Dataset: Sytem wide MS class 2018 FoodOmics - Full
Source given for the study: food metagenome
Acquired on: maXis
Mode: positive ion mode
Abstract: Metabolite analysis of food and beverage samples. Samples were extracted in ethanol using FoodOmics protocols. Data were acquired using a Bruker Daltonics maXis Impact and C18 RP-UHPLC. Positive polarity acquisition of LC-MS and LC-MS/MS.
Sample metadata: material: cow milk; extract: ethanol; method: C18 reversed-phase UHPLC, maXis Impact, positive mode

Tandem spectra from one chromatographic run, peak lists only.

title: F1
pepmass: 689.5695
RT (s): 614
	689.571=100.0%
	184.073=23.6%
	411.348=15.4%
	573.483=6.7%
	551.509=6.2%
	433.328=5.9%
	439.376=5.2%
	239.239=5.0%
	383.316=4.7%
	552.512=3.8%
	412.340=3.3%

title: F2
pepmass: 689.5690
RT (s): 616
	689.570=100.0%
	184.074=32.7%
	411.352=15.4%
	551.502=8.2%
	433.327=7.7%
	412.354=7.5%
	573.482=6.8%
	552.508=5.7%
	493.350=4.5%
	439.383=4.4%
	405.300=4.3%

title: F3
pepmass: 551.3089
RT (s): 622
	493.354=100.0%
	494.353=45.8%
	80.947=36.1%
	549.350=36.1%

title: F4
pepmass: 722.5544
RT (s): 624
	722.554=100.0%
	184.074=1.4%
	542.489=0.7%
	411.347=0.6%
	579.532=0.6%

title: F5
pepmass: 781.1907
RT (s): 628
	781.189=100.0%
	184.073=4.5%
	355.070=3.3%
	356.071=2.6%
	223.066=2.5%
	300.058=2.0%
	715.586=1.9%
	519.369=1.8%
	299.066=1.6%
	357.060=1.6%
	301.067=1.5%
	225.039=1.3%
	716.596=1.3%
	372.101=1.0%
	224.066=1.0%

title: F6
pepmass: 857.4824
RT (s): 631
	689.571=100.0%
	690.573=53.4%
	715.585=25.4%
	519.366=12.0%
	691.571=9.9%
	716.584=9.5%
	411.350=8.1%
	799.683=7.1%
	551.509=5.5%
	800.685=5.1%
	433.329=4.5%
	239.236=4.4%

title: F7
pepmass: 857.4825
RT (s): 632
	689.570=100.0%
	690.571=36.8%
	715.581=13.6%
	716.589=10.0%
	691.578=9.6%
	799.689=9.2%
	800.684=8.2%
	433.329=7.0%
	573.484=5.0%
	519.366=4.2%
	411.343=4.0%
	552.505=3.8%

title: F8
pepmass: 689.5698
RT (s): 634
	689.569=100.0%
	551.501=12.1%
	687.482=11.0%
	411.347=9.8%
	433.332=6.3%
	573.483=5.2%
	412.350=4.6%
	184.073=4.4%
	552.511=4.0%
	687.409=3.2%
	383.320=3.1%
	571.398=3.1%
	547.469=3.0%
	439.378=2.7%
	99.081=2.6%
	405.297=2.6%
	413.353=2.5%
	686.460=2.4%

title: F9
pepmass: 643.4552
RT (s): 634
	643.457=100.0%
	317.207=21.9%
	319.224=13.4%
	555.405=9.3%
	327.256=8.5%
	527.365=8.0%
	471.304=6.7%
	445.303=6.6%
	291.191=5.2%
	528.366=5.0%
	443.283=4.4%
	641.425=4.4%
	572.404=4.4%

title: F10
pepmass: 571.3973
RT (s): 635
	571.397=100.0%
	271.192=22.5%
	461.363=17.7%
	483.344=12.5%
	127.110=10.6%
	405.299=10.4%
	293.173=8.3%
	427.284=5.6%
	462.362=5.1%
	272.192=5.0%
	406.308=3.2%
	484.353=2.8%
	243.160=2.7%
	135.116=2.6%
	261.224=2.5%
	95.084=2.4%
	463.371=2.3%
	428.288=2.3%

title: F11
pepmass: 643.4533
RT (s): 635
	643.456=100.0%
	317.208=17.9%
	555.398=10.0%
	327.251=8.0%
	507.367=6.3%
	319.225=4.9%
	572.397=4.7%
	443.279=4.4%
	318.208=4.1%
	444.282=3.8%
	471.306=3.3%
	557.419=3.2%
	289.179=3.0%

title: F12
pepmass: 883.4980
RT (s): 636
	715.584=100.0%
	716.589=54.7%
	717.600=13.2%
	825.696=12.7%
	689.561=7.3%
	173.989=7.3%
	537.542=6.8%
	411.347=6.4%
	215.999=5.6%
	741.606=5.2%
